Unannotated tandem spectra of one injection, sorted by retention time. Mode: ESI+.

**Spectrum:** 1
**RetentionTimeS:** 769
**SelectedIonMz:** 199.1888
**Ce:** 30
[199.1888,100]
[100.0757,1]
[74.0964,2]

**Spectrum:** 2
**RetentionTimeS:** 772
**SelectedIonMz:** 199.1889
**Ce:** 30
[199.1889,100]
[74.0966,2]

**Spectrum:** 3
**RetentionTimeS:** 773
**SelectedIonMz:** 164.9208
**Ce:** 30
[164.9188,100]
[148.0867,15]
[124.0871,5]
[107.0604,4]
[83.0605,5]

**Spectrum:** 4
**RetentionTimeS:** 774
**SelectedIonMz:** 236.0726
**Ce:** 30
[236.0717,18]
[221.7631,4]
[219.0476,86]
[171.1201,18]
[141.0001,15]
[133.1043,8]
[104.0708,100]
[95.0488,5]
[90.9764,6]

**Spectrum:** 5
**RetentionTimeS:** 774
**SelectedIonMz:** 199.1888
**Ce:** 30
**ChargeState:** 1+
[199.1889,100]
[100.0758,1]
[74.0966,2]

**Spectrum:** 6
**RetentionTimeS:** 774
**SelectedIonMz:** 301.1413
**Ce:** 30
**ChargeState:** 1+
[301.1433,100]
[232.9069,1]
[208.1059,1]
[164.9204,14]
[80.9478,1]

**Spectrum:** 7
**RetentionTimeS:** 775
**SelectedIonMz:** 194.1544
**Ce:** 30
[194.1541,100]
[135.0442,4]
[104.0706,2]
[98.0600,1]

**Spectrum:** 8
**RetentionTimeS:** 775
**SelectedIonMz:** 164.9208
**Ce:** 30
[164.9193,100]
[148.0876,19]
[124.0875,11]
[107.0607,17]
[83.0603,4]

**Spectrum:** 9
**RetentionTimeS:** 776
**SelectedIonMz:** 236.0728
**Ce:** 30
[236.0717,19]
[219.2099,5]
[219.0479,68]
[171.1195,15]
[141.0003,8]
[135.0835,6]
[133.1042,7]
[127.1455,4]
[104.0708,100]
[90.9767,5]
[84.1073,3]
[74.0598,4]

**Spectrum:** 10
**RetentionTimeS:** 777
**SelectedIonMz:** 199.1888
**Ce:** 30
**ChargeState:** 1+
[199.1889,100]
[100.0759,1]
[74.0963,2]

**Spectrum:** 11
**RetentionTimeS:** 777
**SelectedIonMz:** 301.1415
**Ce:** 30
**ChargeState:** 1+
[301.1438,100]
[289.8102,1]
[255.9596,1]
[164.9204,9]
[106.0652,2]
[85.9223,1]
[80.9479,1]

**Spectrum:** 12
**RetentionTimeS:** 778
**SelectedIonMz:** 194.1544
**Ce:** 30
[194.1541,100]
[135.0443,5]
[129.0730,1]
[104.0705,1]
[98.0599,1]

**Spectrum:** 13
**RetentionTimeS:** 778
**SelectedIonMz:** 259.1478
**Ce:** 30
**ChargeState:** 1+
[219.2091,46]
[191.7206,24]
[162.6094,28]
[80.9481,100]
[80.7632,23]
[73.7278,24]

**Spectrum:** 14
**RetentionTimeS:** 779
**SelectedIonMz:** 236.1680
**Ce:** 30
[236.1688,35]
[219.2098,5]
[219.0478,38]
[192.8064,4]
[171.1206,15]
[141.0007,7]
[135.0836,5]
[133.1047,17]
[105.0728,3]
[104.0708,100]
[98.8511,3]
[94.8735,3]

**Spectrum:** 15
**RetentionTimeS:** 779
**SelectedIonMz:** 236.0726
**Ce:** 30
[236.0726,18]
[219.0478,59]
[194.9266,4]
[171.1207,21]
[143.0887,5]
[141.0014,7]
[135.0844,3]
[133.1046,15]
[108.9937,3]
[104.0707,100]
[95.0499,3]
[90.9767,5]

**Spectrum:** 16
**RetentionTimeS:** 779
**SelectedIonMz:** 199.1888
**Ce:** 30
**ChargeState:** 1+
[199.1890,100]
[100.0758,1]
[74.0965,1]

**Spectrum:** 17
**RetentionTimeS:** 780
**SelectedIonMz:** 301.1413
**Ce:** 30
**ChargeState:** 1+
[301.1436,100]
[295.3016,1]
[277.1155,1]
[219.2103,2]
[164.9206,5]
[106.0649,1]
[75.9275,1]
[70.0524,1]

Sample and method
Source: Arabidopsis thaliana
Mass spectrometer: Thermo Q Exactive HF hybrid Orbitrap
Method: lipidomics, CSH C18, positive mode
Material: plant tissue
Dataset: Arabidopsis Nit1 knockout metabolomics
Repository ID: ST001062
